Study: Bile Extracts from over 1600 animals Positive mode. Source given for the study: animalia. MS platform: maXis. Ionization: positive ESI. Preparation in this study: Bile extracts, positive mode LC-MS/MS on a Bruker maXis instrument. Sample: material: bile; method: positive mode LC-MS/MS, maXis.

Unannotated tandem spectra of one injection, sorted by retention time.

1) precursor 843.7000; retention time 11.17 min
148.9863 (44), 200.9511 (132), 226.9467 (234), 227.9572 (98), 291.1972 (54), 293.2080 (148), 294.2156 (48), 294.9292 (53), 303.2008 (53), 313.2604 (45), 319.2161 (207), 320.2245 (47), 321.2446 (110), 336.8922 (41), 362.9033 (53), 430.9176 (67), 524.4696 (69), 551.5012 (41), 557.4077 (45), 585.3693 (51), 585.4396 (60), 587.4753 (98), 588.4752 (61), 613.4988 (56), 615.5057 (84), 839.6678 (45), 841.6804 (560), 843.7000 (999)

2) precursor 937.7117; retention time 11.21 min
158.9636 (250), 226.9482 (458), 294.9245 (67), 319.2167 (105), 331.1784 (90), 332.1886 (115), 337.2164 (84), 339.2501 (67), 362.9294 (73), 430.8389 (68), 430.9126 (144), 498.9126 (89), 651.4556 (67), 655.4714 (70), 657.5003 (91), 867.6077 (79), 867.6782 (151), 867.7244 (151), 868.7053 (188), 869.7261 (999), 870.7274 (396), 871.7014 (183), 872.7372 (77), 933.7228 (80), 934.6991 (95), 934.7516 (92), 935.7021 (120), 935.7535 (70)

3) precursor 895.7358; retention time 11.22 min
158.9667 (50), 216.9159 (67), 226.9534 (111), 270.9770 (42), 319.2159 (93), 321.1801 (27), 321.2406 (77), 322.2375 (45), 352.9029 (47), 575.5054 (31), 597.4908 (40), 601.5107 (32), 611.4643 (43), 612.4680 (29), 613.4006 (26), 613.4792 (74), 614.4492 (30), 614.4839 (71), 615.5003 (43), 639.4948 (67), 640.4960 (31), 641.4583 (33), 641.5233 (62), 642.5092 (55), 891.7182 (42), 891.7563 (39), 893.7184 (153), 895.7330 (999)

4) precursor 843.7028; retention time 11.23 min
158.9676 (70), 200.9495 (47), 226.9535 (158), 227.9602 (51), 279.2213 (43), 291.1898 (68), 293.2052 (90), 294.9358 (37), 319.1536 (37), 319.2156 (252), 320.2124 (54), 321.2377 (92), 362.9278 (43), 523.4685 (56), 546.4587 (48), 551.4918 (36), 585.3396 (44), 585.4460 (134), 586.4401 (61), 587.4026 (45), 587.4704 (108), 588.4690 (49), 613.4758 (69), 614.4745 (33), 615.4493 (42), 615.5013 (70), 841.6898 (661), 843.7049 (999)

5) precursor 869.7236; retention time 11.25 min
123.1057 (17), 135.1168 (26), 158.9619 (39), 226.9501 (138), 291.1920 (22), 293.2039 (42), 319.2219 (119), 320.2217 (24), 321.2444 (113), 322.2398 (29), 362.9100 (19), 430.9169 (18), 549.4940 (43), 571.4375 (26), 571.4714 (25), 572.4787 (19), 585.4466 (28), 587.4675 (52), 588.4578 (23), 599.5079 (25), 611.4518 (21), 613.4785 (100), 614.4965 (22), 615.4733 (58), 616.4854 (18), 867.5234 (23), 867.7057 (538), 869.7227 (999)

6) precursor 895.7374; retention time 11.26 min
158.9619 (26), 226.9528 (93), 294.9286 (26), 319.2234 (86), 321.2378 (90), 352.9020 (30), 430.9106 (28), 488.8812 (24), 575.4984 (37), 597.4994 (44), 611.4594 (41), 612.4535 (33), 613.4310 (31), 613.4926 (73), 614.4225 (34), 614.4758 (37), 637.4843 (30), 639.5015 (53), 640.4631 (28), 641.4271 (24), 641.5078 (105), 642.4886 (30), 642.5206 (28), 891.7115 (24), 892.7099 (39), 893.5901 (29), 893.7128 (204), 895.7388 (999)

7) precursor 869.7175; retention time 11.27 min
158.9659 (32), 226.9511 (209), 291.1933 (39), 293.2082 (42), 319.2208 (257), 320.2268 (48), 321.1662 (21), 321.2397 (85), 322.2418 (27), 362.9220 (26), 430.9150 (24), 549.4807 (32), 571.4563 (40), 577.5289 (21), 585.4091 (28), 585.4426 (23), 587.4703 (54), 588.4633 (24), 599.4989 (26), 611.4619 (53), 612.4705 (24), 613.4852 (129), 614.4880 (40), 615.4965 (52), 641.4989 (25), 867.5570 (48), 867.7041 (547), 869.7161 (999)

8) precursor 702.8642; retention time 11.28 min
158.9617 (249), 160.9698 (25), 162.0488 (22), 184.0741 (33), 226.9504 (999), 227.9571 (26), 228.9622 (28), 293.9568 (20), 294.9341 (59), 362.9225 (105), 430.8936 (34)

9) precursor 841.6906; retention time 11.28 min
158.9601 (52), 226.9526 (575), 291.1892 (141), 293.1855 (54), 293.2091 (53), 294.9367 (54), 297.2484 (31), 303.1930 (28), 319.1781 (72), 319.2248 (244), 320.2207 (63), 321.2390 (44), 362.9232 (131), 430.9098 (84), 523.4577 (25), 545.4149 (29), 551.5001 (28), 573.4609 (28), 585.4407 (159), 586.4633 (43), 587.4694 (91), 588.4625 (44), 613.4796 (61), 615.4726 (45), 616.4992 (73), 839.6259 (26), 839.6682 (44), 841.6887 (999)

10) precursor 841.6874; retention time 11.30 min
158.9626 (187), 226.9506 (814), 227.9513 (56), 291.1938 (166), 293.2020 (56), 294.8965 (29), 294.9352 (96), 319.1388 (30), 319.2189 (194), 320.2050 (45), 320.2301 (45), 321.2319 (65), 362.9182 (145), 430.9074 (82), 524.4791 (47), 551.4830 (38), 566.8961 (61), 573.4523 (28), 585.4278 (139), 586.4545 (69), 587.4261 (58), 587.4700 (96), 588.4365 (29), 613.4738 (56), 614.4934 (33), 615.4503 (28), 615.4931 (28), 841.6864 (999)

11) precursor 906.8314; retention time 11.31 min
158.9626 (71), 226.8861 (42), 226.9483 (999), 291.1741 (38), 294.9386 (136), 298.0139 (51), 313.2796 (42), 331.1827 (66), 342.9601 (43), 362.8456 (37), 362.9297 (479), 363.9351 (59), 430.8513 (70), 430.9128 (400), 431.9160 (38), 498.8393 (43), 498.8842 (65), 498.9257 (48), 566.8941 (58), 625.4371 (41), 634.8627 (46), 835.6244 (40), 841.6748 (85), 842.6931 (152), 843.6898 (62)

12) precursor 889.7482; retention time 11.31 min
107.9724 (65), 158.9637 (83), 162.0446 (67), 203.0050 (54), 226.9499 (280), 248.9958 (55), 319.1729 (103), 319.2284 (140), 321.2441 (62), 339.2434 (241), 340.2489 (202), 354.8802 (58), 414.8269 (60), 573.4865 (54), 631.4732 (143), 633.4517 (61), 633.5004 (57), 639.4870 (94), 824.5102 (63), 885.6082 (61), 885.6964 (151), 886.7099 (216), 887.6375 (87), 887.7316 (514), 889.7502 (999)

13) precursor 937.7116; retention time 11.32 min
226.9481 (288), 227.1284 (59), 227.9574 (80), 291.1864 (61), 293.2133 (92), 319.2160 (144), 336.9050 (57), 337.2362 (87), 339.0996 (54), 362.9045 (174), 430.9049 (59), 463.1981 (67), 613.4790 (59), 656.4921 (56), 657.5050 (74), 659.5395 (57), 867.4968 (58), 867.7097 (398), 868.7173 (153), 869.5920 (90), 869.7244 (999), 870.7238 (404), 871.6617 (103), 871.7318 (150), 934.7086 (119), 934.7648 (60), 934.8268 (74), 935.7220 (165)

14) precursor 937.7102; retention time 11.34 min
158.9597 (171), 226.9524 (499), 291.1918 (99), 293.2047 (73), 321.2308 (72), 333.2077 (122), 337.2414 (84), 339.2596 (80), 362.9229 (109), 430.8938 (83), 430.9204 (148), 613.4907 (84), 658.5093 (127), 659.4401 (92), 865.6671 (78), 867.4554 (71), 867.6265 (190), 867.6973 (326), 868.7025 (249), 869.4752 (69), 869.7219 (999), 870.5490 (80), 870.7246 (633), 871.7407 (237), 872.6996 (69), 934.7430 (191), 935.7001 (111), 935.7762 (72)

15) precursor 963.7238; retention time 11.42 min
158.9657 (102), 226.9505 (190), 270.9857 (53), 293.2108 (97), 319.2259 (67), 321.2252 (101), 352.9053 (79), 362.9274 (94), 420.8757 (133), 430.9016 (61), 430.9371 (68), 488.8761 (56), 540.8981 (58), 575.4476 (60), 591.5201 (79), 613.4213 (59), 640.3273 (60), 831.4843 (72), 893.7095 (226), 894.6776 (87), 894.7266 (232), 895.7390 (999), 896.6426 (114), 896.7488 (539), 897.7045 (165), 898.7387 (90)

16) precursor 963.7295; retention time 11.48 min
158.9679 (112), 216.9268 (73), 226.9529 (144), 294.9402 (56), 319.2314 (79), 352.9079 (65), 357.0548 (59), 362.9074 (56), 362.9312 (89), 420.8793 (57), 440.9006 (53), 577.5192 (115), 597.4796 (56), 614.4747 (78), 779.5986 (55), 893.5998 (56), 893.7376 (198), 894.6794 (85), 894.7340 (146), 895.5959 (75), 895.7402 (999), 896.6853 (225), 896.7527 (520), 897.7249 (112)

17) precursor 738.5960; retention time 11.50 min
109.0979 (32), 158.9632 (69), 174.9620 (30), 200.9454 (38), 226.9475 (126), 269.9335 (37), 362.9380 (51), 413.2759 (37), 670.3239 (30), 670.4133 (32), 670.5247 (89), 670.6111 (999), 671.5029 (50), 671.6087 (327), 672.6255 (66)

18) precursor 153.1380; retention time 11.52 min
96.0746 (50), 98.0838 (120), 125.1077 (88), 138.1101 (33), 153.1362 (999)

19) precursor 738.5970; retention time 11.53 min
158.9634 (89), 226.9521 (151), 270.9671 (48), 294.9065 (37), 321.0957 (55), 362.9059 (54), 437.2061 (42), 670.4434 (43), 670.5169 (130), 670.6094 (999), 671.4819 (38), 671.6100 (321), 672.5956 (89)

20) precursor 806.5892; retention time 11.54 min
135.0024 (74), 158.9675 (99), 194.9839 (54), 204.9897 (57), 226.9499 (286), 304.2198 (60), 328.2379 (66), 362.9343 (62), 397.0191 (80), 430.8988 (62), 670.3080 (63), 670.4339 (137), 670.5123 (162), 670.6051 (999), 671.4648 (69), 671.5334 (105), 671.6197 (391), 672.5984 (96), 740.6859 (67), 802.7089 (61)

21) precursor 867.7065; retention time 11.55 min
153.1243 (24), 158.9684 (21), 226.9392 (31), 226.9545 (32), 291.1887 (165), 292.1859 (21), 293.2108 (55), 319.1443 (20), 319.2244 (205), 320.2213 (31), 321.2384 (44), 547.4694 (24), 549.4788 (33), 573.4997 (36), 578.5281 (24), 585.4433 (85), 586.4419 (31), 587.4555 (50), 611.4032 (20), 611.4620 (96), 612.4631 (36), 613.4720 (147), 614.4797 (58), 615.4813 (25), 639.4899 (29), 864.6393 (24), 865.6918 (29), 867.7068 (999)

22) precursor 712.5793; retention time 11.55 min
158.9609 (60), 162.0491 (38), 190.1219 (26), 226.9586 (31), 324.8920 (25), 343.1738 (27), 488.8088 (25), 644.3888 (32), 644.4494 (78), 644.5926 (999), 645.4578 (40), 645.5961 (597), 646.4648 (31), 646.6039 (127), 647.5834 (25)

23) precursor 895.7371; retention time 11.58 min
158.9611 (25), 226.9518 (81), 291.1414 (15), 291.1898 (75), 292.2090 (14), 293.2053 (29), 319.2252 (254), 320.2332 (38), 321.2376 (40), 322.2472 (15), 575.5001 (18), 597.4800 (31), 599.5014 (28), 611.4678 (89), 612.4722 (41), 613.4875 (99), 614.4888 (37), 615.4881 (19), 625.5197 (27), 637.4860 (14), 639.4888 (78), 640.4611 (14), 640.4953 (24), 641.5220 (31), 892.6903 (16), 893.5003 (21), 893.7228 (658), 895.7333 (999)

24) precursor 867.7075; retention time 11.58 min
135.1182 (18), 158.9605 (24), 226.9461 (57), 291.1915 (195), 292.1915 (27), 293.2060 (45), 319.1331 (18), 319.2257 (171), 320.2326 (39), 321.2359 (27), 550.4810 (20), 577.5267 (35), 585.4388 (67), 586.4504 (16), 587.4694 (40), 589.4794 (22), 599.5045 (31), 611.2783 (17), 611.4645 (109), 612.4657 (61), 613.4789 (124), 614.4815 (36), 615.4709 (18), 615.4965 (26), 639.4667 (22), 639.4915 (22), 865.6858 (19), 867.7010 (999)

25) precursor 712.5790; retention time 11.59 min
158.9604 (30), 644.4499 (22), 644.5098 (133), 644.5933 (999), 645.4643 (27), 645.5948 (374), 646.6016 (137)

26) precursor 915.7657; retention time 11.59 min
158.9633 (341), 226.9517 (999), 227.9324 (37), 227.9566 (40), 294.9307 (113), 319.2169 (44), 335.2138 (85), 337.2362 (47), 339.2018 (44), 339.2480 (138), 340.2551 (40), 443.1339 (32), 615.4792 (36), 631.4681 (38), 633.5008 (44), 644.6002 (166), 645.5414 (43), 645.5993 (80), 655.4749 (35), 659.5179 (42), 843.7072 (35), 884.7584 (32), 911.7019 (53), 911.7607 (58), 912.7375 (83), 913.5911 (40), 913.7371 (312), 915.7658 (616)

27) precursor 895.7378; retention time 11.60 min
135.1110 (25), 226.9507 (54), 291.1914 (63), 293.1814 (27), 293.2141 (26), 319.2229 (223), 320.2278 (43), 321.2408 (61), 575.5023 (24), 597.4774 (42), 599.5050 (27), 603.5360 (29), 611.4543 (106), 612.4722 (30), 613.4849 (76), 614.4512 (28), 614.4927 (33), 615.4867 (23), 637.4930 (23), 639.4999 (95), 640.4511 (38), 640.5085 (36), 641.4863 (25), 893.3860 (24), 893.5374 (33), 893.5920 (74), 893.7203 (599), 895.7392 (999)

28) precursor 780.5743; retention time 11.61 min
158.9412 (29), 226.9539 (88), 644.3271 (29), 644.4935 (109), 644.5894 (999), 645.4628 (56), 645.5992 (450), 646.5936 (98), 647.5914 (38)

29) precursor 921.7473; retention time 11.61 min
158.9644 (86), 226.9526 (247), 227.9407 (54), 243.9446 (42), 261.1685 (35), 294.9327 (41), 319.1862 (72), 319.2193 (145), 321.2157 (44), 321.2459 (96), 430.9092 (43), 513.9471 (41), 586.0587 (37), 603.5416 (72), 623.5112 (41), 624.5341 (38), 639.4879 (166), 640.5024 (84), 641.5228 (77), 685.2717 (35), 917.6006 (39), 917.7674 (47), 918.7790 (70), 919.6224 (48), 919.7389 (385), 921.7516 (999)

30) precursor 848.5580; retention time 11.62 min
158.9644 (702), 226.9494 (999), 293.2002 (81), 300.9947 (80), 308.9519 (52), 589.4688 (53), 644.5920 (408), 645.5725 (103), 844.6764 (63), 845.6791 (121), 846.7090 (78)

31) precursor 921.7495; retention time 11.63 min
158.9558 (118), 208.9994 (40), 226.9467 (338), 243.9458 (51), 265.2545 (44), 303.2315 (52), 319.2265 (218), 320.2081 (41), 321.1346 (40), 321.2333 (114), 353.2799 (41), 355.0509 (44), 379.9231 (56), 430.9243 (42), 599.4712 (43), 625.5156 (51), 637.4392 (52), 638.4940 (57), 639.4915 (215), 640.4880 (52), 641.4865 (82), 646.5860 (42), 916.7816 (43), 917.6978 (40), 917.7365 (48), 919.6273 (119), 919.7314 (391), 921.7487 (999)

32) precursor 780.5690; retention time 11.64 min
134.9961 (31), 142.9388 (43), 146.9780 (32), 173.9788 (29), 226.9509 (135), 644.4538 (99), 644.5908 (999), 645.5950 (522), 646.5970 (66)

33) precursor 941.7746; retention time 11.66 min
158.9611 (70), 226.8998 (44), 226.9488 (504), 293.1965 (59), 294.9352 (66), 335.2053 (50), 337.2358 (47), 339.2202 (41), 339.2467 (74), 340.2458 (59), 430.9186 (71), 615.4883 (37), 643.4992 (51), 655.4877 (90), 658.5189 (42), 659.4972 (83), 670.6012 (56), 671.6160 (48), 869.7198 (222), 870.5797 (36), 870.7173 (157), 871.7363 (92), 937.7528 (48), 938.6456 (37), 938.7302 (48), 939.6650 (62), 939.7593 (317), 941.7747 (999)

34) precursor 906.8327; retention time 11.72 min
154.1523 (43), 158.9616 (177), 216.9118 (55), 226.9518 (999), 227.9418 (58), 228.9700 (36), 270.9801 (35), 294.9351 (98), 362.9230 (292), 363.9262 (87), 430.9173 (338), 431.8990 (36), 432.9215 (39), 497.0126 (39), 498.9000 (108), 566.8724 (39), 634.8725 (60), 841.6909 (71), 842.6758 (33), 843.7278 (36), 870.7170 (40)

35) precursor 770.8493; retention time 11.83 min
158.9668 (197), 226.9500 (999), 227.9545 (49), 294.9326 (56), 297.9848 (23), 362.9195 (175), 430.9142 (56)

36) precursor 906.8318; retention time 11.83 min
158.9600 (110), 160.0362 (37), 226.8377 (37), 226.9520 (999), 294.9305 (160), 362.8608 (60), 362.9258 (297), 364.9251 (36), 430.9156 (294), 431.9214 (50), 498.8942 (92), 499.1147 (35), 566.8956 (41), 671.6384 (37), 690.4566 (35), 841.6335 (52), 841.7053 (58), 869.7404 (76)

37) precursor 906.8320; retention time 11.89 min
158.9396 (30), 158.9646 (118), 216.9276 (22), 226.9491 (999), 227.9569 (26), 294.9308 (116), 362.8275 (24), 362.9212 (250), 406.9536 (26), 430.9092 (188), 474.9048 (22), 498.8973 (91), 566.8320 (41), 566.8962 (32), 634.8603 (32), 837.6633 (26)

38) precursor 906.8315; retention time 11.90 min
158.9257 (28), 158.9581 (80), 191.1815 (21), 200.9598 (34), 226.9513 (999), 227.9514 (38), 255.1077 (23), 294.9311 (85), 296.0146 (22), 298.0343 (38), 320.0793 (24), 362.9238 (311), 363.8895 (31), 388.9262 (21), 430.9103 (259), 431.9199 (23), 498.8645 (37), 498.9105 (76), 566.8843 (41), 634.8576 (24), 636.8809 (23), 843.7002 (27), 870.6693 (24)

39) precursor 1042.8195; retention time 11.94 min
226.9518 (999), 227.9579 (76), 294.9362 (118), 362.9256 (446), 363.9160 (44), 430.8369 (76), 430.9090 (645), 431.9157 (88), 491.9420 (46), 498.8954 (151), 566.8887 (175), 634.8844 (70), 635.8674 (44), 702.8065 (55), 838.8599 (65)

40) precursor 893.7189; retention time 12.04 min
158.9653 (97), 200.9505 (65), 226.9532 (324), 270.9514 (48), 291.1922 (93), 317.2074 (234), 318.2096 (98), 319.2270 (230), 320.2187 (65), 352.8882 (74), 362.9235 (73), 430.9139 (55), 577.5165 (51), 599.5141 (54), 611.4679 (160), 612.4474 (83), 612.4805 (77), 613.4692 (285), 614.4822 (107), 637.4730 (147), 638.4717 (80), 639.4924 (162), 640.4984 (57), 641.5137 (77), 689.5822 (51), 824.4910 (75), 891.7316 (45), 893.7108 (999)

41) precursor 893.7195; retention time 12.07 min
105.0711 (35), 158.9608 (146), 216.9205 (74), 226.9482 (278), 291.1905 (119), 294.9355 (32), 317.2063 (247), 318.2014 (52), 319.2095 (188), 321.2271 (31), 352.8896 (59), 420.8857 (50), 488.8759 (38), 577.5164 (82), 611.4654 (165), 612.4312 (32), 613.3425 (30), 613.4752 (236), 614.4825 (46), 615.4949 (63), 637.4907 (93), 639.4589 (87), 639.5019 (108), 641.4802 (72), 890.7485 (46), 891.7055 (31), 891.7673 (29), 893.7214 (999)

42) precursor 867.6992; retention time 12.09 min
158.9232 (40), 158.9686 (102), 200.9415 (47), 216.9186 (52), 226.9481 (612), 256.9534 (46), 270.9667 (38), 291.1927 (90), 292.1940 (58), 294.9359 (55), 317.1682 (78), 317.2032 (361), 318.2086 (64), 319.2264 (90), 362.9211 (171), 430.9240 (65), 551.5004 (86), 587.4295 (46), 587.4654 (36), 611.3984 (86), 611.4740 (159), 612.4350 (59), 613.4298 (77), 613.4758 (205), 614.4774 (38), 615.4931 (49), 641.5162 (36), 867.7036 (999)

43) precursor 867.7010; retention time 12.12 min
158.9592 (254), 160.9659 (74), 200.9527 (238), 216.9114 (79), 218.8976 (88), 226.9510 (999), 240.2416 (93), 277.2238 (76), 291.1574 (85), 291.2022 (82), 294.9402 (157), 306.9129 (89), 317.2030 (263), 318.2057 (75), 319.2184 (205), 336.9186 (76), 362.9166 (90), 394.8984 (103), 420.8868 (74), 430.9079 (179), 524.7379 (76), 587.4648 (100), 611.4101 (117), 611.4454 (135), 612.4598 (150), 613.4720 (230), 615.4750 (89), 798.4988 (136)

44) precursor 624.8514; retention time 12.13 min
107.9644 (36), 158.9619 (167), 200.9259 (63), 200.9480 (121), 216.9239 (203), 218.9214 (108), 226.9125 (61), 226.9502 (347), 227.9477 (56), 284.2940 (70), 288.9375 (38), 291.9112 (40), 294.9338 (41), 309.9460 (39), 331.9609 (43), 340.3514 (41), 352.9036 (38), 352.9647 (38), 395.9400 (44), 413.9875 (89), 415.9740 (38), 457.9792 (40), 477.9845 (58), 539.9913 (122), 560.2653 (73), 622.0320 (999), 622.9467 (44), 623.0386 (180)

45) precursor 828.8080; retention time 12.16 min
158.9622 (288), 184.0747 (115), 200.9536 (345), 216.9212 (301), 218.9132 (153), 226.9521 (999), 227.9553 (97), 269.9970 (60), 283.9951 (55), 284.8981 (66), 284.9149 (91), 294.9410 (239), 336.9183 (70), 336.9377 (90), 352.7926 (63), 352.8989 (291), 353.9087 (118), 404.9313 (71), 420.8071 (59), 420.8876 (181), 422.8730 (65), 430.8971 (60), 472.8913 (77), 478.8048 (55), 488.8731 (96), 542.2554 (139), 560.2653 (64), 826.4548 (64)

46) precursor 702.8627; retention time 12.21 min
158.9629 (233), 184.0715 (335), 185.0754 (29), 226.9501 (999), 227.9262 (23), 227.9536 (41), 294.9385 (44), 362.9245 (103), 430.9092 (47)

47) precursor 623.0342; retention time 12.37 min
204.9718 (74), 245.9372 (64), 248.9725 (69), 269.9383 (60), 289.9346 (67), 290.8983 (49), 292.9207 (49), 309.9530 (68), 329.9590 (86), 331.9505 (97), 351.9571 (111), 353.9534 (65), 371.9689 (54), 373.9647 (79), 393.9690 (224), 413.9785 (192), 414.9533 (46), 415.9776 (167), 455.9862 (184), 457.9828 (115), 475.9908 (260), 477.9890 (412), 478.9632 (63), 494.0075 (50), 540.0049 (999), 541.0095 (166), 558.0245 (311), 623.0329 (809)

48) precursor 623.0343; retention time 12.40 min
233.0063 (48), 269.9412 (61), 289.9211 (48), 289.9462 (73), 291.9369 (45), 311.9449 (45), 329.9519 (48), 331.9491 (101), 332.9388 (46), 351.9605 (56), 352.9394 (53), 353.9594 (62), 373.9558 (77), 393.9573 (212), 395.9642 (65), 413.9730 (174), 415.9682 (175), 455.9861 (278), 457.9807 (108), 475.9925 (231), 477.0010 (56), 477.9175 (67), 477.9894 (302), 478.9934 (76), 540.0050 (999), 541.0072 (118), 558.0228 (351), 623.0275 (889)

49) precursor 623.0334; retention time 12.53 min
245.9364 (58), 247.9309 (38), 269.9370 (39), 287.9487 (47), 289.9471 (77), 290.9230 (34), 309.9520 (45), 329.9615 (51), 331.9540 (113), 333.9474 (57), 349.9661 (33), 351.9555 (69), 353.9612 (33), 373.9558 (34), 393.9693 (221), 395.9628 (44), 413.9771 (113), 415.9695 (132), 416.9711 (43), 455.9868 (154), 457.9856 (95), 475.9913 (201), 477.9870 (310), 478.9821 (43), 540.0053 (975), 541.0083 (102), 558.0168 (336), 623.0289 (999)

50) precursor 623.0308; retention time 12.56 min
125.9883 (38), 248.9819 (41), 269.9359 (45), 287.9469 (45), 289.9424 (91), 290.9241 (62), 291.9404 (38), 329.9596 (52), 331.9552 (158), 333.9474 (37), 351.9582 (76), 352.9435 (54), 353.9565 (42), 373.9677 (42), 393.9682 (221), 395.9640 (55), 413.9742 (146), 415.9698 (165), 455.9825 (181), 457.9821 (72), 475.9895 (239), 477.9894 (398), 478.9912 (66), 540.0049 (991), 541.0090 (141), 558.0143 (344), 559.0243 (49), 623.0323 (999)

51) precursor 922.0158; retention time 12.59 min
170.9480 (73), 266.8802 (66), 301.1409 (316), 302.0750 (53), 302.1238 (55), 302.1578 (80), 303.1527 (53), 332.8554 (60), 622.0333 (160), 723.9828 (54), 738.0621 (51), 776.5311 (50), 789.9886 (54), 922.0150 (999)
